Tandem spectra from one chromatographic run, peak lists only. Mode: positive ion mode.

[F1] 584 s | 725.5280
#m/e | int
115.111 | 5
117.091 | 6
173.152 | 12
231.198 | 4
233.174 | 4
330.234 | 4
381.110 | 9
382.118 | 4
714.033 | 5
716.509 | 4
722.550 | 100
723.052 | 94
723.553 | 47
725.530 | 79

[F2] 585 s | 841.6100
#m/e | int
113.057 | 7
115.113 | 13
117.090 | 12
173.156 | 15
227.200 | 10
365.133 | 9
720.940 | 7
727.521 | 10
837.621 | 9
838.632 | 66
839.132 | 100
839.246 | 8
839.640 | 40
841.610 | 62

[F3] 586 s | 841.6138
#m/e | int
115.111 | 16
117.089 | 10
157.125 | 8
173.153 | 31
231.193 | 16
233.172 | 9
289.234 | 10
485.342 | 8
543.386 | 8
833.137 | 7
838.636 | 60
839.137 | 100
839.641 | 56
841.616 | 80

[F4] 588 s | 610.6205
#m/e | int
135.003 | 12
281.292 | 13
282.279 | 42
283.281 | 18
309.273 | 12
309.325 | 18
310.309 | 58
311.315 | 13
327.340 | 12
365.134 | 12
565.564 | 100
566.574 | 36
607.910 | 14
608.748 | 15

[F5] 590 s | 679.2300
#m/e | int
116.082 | 1
173.160 | 2
214.155 | 2
337.104 | 49
338.107 | 16
339.105 | 2
365.136 | 100
366.139 | 25
367.141 | 5
413.375 | 1
675.035 | 1
676.610 | 1

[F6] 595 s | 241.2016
#m/e | int
105.031 | 11
106.041 | 5
123.109 | 8
143.122 | 6
163.073 | 9
179.078 | 6
201.979 | 6
207.060 | 6
216.055 | 5
218.944 | 5
221.902 | 5
222.963 | 6
224.924 | 6
241.202 | 100

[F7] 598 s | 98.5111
#m/e | int
89.009 | 100
90.007 | 88
95.021 | 84

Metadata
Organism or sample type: Homo sapiens
Acquired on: maXis
Study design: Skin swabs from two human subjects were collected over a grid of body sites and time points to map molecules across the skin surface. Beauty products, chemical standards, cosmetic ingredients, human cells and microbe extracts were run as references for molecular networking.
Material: skin swab
Dataset: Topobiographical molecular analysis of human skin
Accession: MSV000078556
